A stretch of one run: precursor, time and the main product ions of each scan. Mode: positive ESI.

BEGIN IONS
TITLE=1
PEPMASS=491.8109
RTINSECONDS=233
89.063 87
128.057 14
133.091 100
144.083 27
166.099 17
177.121 41
251.091 20
281.238 13
469.267 27
489.285 18
END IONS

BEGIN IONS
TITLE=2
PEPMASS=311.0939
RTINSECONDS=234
92.053 22
108.049 39
154.067 11
155.075 8
156.018 36
156.083 100
173.065 7
218.032 7
245.113 11
311.094 16
END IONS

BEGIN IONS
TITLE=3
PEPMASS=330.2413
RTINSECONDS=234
105.038 26
109.106 46
110.109 5
127.117 15
144.108 4
149.066 100
150.069 8
241.108 6
255.123 14
330.241 18
END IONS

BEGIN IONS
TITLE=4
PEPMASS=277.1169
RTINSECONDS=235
81.074 4
105.037 5
109.071 4
123.087 4
149.099 3
151.120 5
160.118 13
162.098 11
177.122 8
277.117 100
END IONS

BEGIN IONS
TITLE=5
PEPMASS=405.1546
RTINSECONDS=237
106.070 50
114.042 51
160.051 100
201.073 17
219.045 30
234.068 38
259.085 16
264.080 26
278.061 19
310.088 70
END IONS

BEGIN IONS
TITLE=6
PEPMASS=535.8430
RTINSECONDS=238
89.064 78
102.072 13
133.091 100
144.083 18
166.099 15
177.120 60
199.100 9
221.148 12
462.289 9
533.328 13
END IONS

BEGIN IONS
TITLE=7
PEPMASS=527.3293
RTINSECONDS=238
89.064 83
102.072 17
124.086 17
126.025 19
133.092 100
144.084 16
177.120 56
201.077 18
211.147 15
333.237 20
END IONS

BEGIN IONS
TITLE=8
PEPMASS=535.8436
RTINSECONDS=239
73.033 14
89.064 71
102.073 31
124.086 31
133.093 100
146.101 12
155.108 11
177.121 30
325.145 15
337.120 33
END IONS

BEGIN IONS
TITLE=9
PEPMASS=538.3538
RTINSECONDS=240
80.059 20
89.064 59
102.073 23
124.087 18
133.092 100
146.100 11
148.009 13
177.119 16
337.121 33
535.319 12
END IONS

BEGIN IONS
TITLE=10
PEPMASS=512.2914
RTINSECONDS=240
126.028 18
209.142 100
210.145 15
227.153 16
333.237 51
334.239 15
351.248 37
352.252 9
458.257 11
476.268 23
END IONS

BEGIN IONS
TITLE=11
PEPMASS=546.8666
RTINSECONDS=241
89.065 6
102.073 3
133.093 7
177.123 7
233.088 14
234.091 3
337.120 100
338.123 15
339.125 3
545.318 2
END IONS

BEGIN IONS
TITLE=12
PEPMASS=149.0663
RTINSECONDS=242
77.042 23
78.046 4
95.054 30
96.057 4
105.040 100
106.042 8
149.067 14
END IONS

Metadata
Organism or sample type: Homo sapiens
MS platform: maXis
Study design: Untargeted metabolomics of late preterm infants sampled at three body sites: skin, oral cavity and stool. The design compares the metabolite profiles of the body sites, with solvent and swab blanks and standard mixes as controls.
Preparation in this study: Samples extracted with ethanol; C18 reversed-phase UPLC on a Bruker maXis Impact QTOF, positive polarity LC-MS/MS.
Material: feces
Clinical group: healthy late preterm infant
Method: C18 RP-UPLC maXis Impact positive mode
